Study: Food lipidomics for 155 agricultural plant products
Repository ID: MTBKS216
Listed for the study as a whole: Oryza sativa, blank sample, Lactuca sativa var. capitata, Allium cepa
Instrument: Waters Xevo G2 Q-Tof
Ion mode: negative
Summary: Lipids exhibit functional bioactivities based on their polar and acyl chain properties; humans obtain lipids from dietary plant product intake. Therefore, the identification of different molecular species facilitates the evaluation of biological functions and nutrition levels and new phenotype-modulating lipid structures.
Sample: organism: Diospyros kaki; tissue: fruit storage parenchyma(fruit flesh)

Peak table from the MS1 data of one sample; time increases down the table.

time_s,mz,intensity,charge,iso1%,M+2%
645,146.035,1.0e2,-,-,-
645,187.941,2.9e2,-,-,-
646,162.836,1.0e2,-,-,-
646,133.012,1.3e2,-,-,-
646,494.117,1.5e2,-,-,-
647,324.717,1.4e2,-,-,-
647,169.880,1.3e2,-,-,-
647,162.892,1.5e2,-,-,-
648,134.033,1.6e2,-,-,-
648,197.811,2.5e2,-,-,-
648,136.051,1.5e2,-,-,-
648,226.899,3.2e2,-,-,-
648,157.930,1.8e2,-,-,-
648,181.936,9.9e1,-,-,-
649,189.862,1.7e2,-,-,-
650,243.895,1.8e2,-,-,-
651,187.943,2.6e2,-,-,-
651,243.958,1.8e2,-,-,-
651,101.934,1.6e2,-,-,-
651,151.054,1.5e2,-,-,-
651,318.725,1.1e2,-,-,-
651,144.881,3.3e2,-,-,-
652,142.879,2.0e2,-,-,-
652,161.890,1.9e2,-,-,-
652,320.711,4.1e2,-,-,-
652,195.810,3.5e2,-,-,-
652,324.719,2.5e2,-,-,-
652,148.055,1.3e2,-,-,-
652,299.204,4.4e2,-,-,-
652,146.964,2.6e2,-,-,-
652,197.807,4.2e2,-,-,-
653,322.711,4.4e2,-,-,-
653,231.933,1.8e2,-,-,-
653,107.024,1.3e2,-,-,-
653,139.002,1.7e2,-,-,-
653,300.204,1.1e2,-,-,-
653,124.053,1.1e2,-,-,-
653,219.846,3.4e2,-,-,-
653,199.804,3.2e2,-,-,-
653,320.722,2.7e2,-,-,-
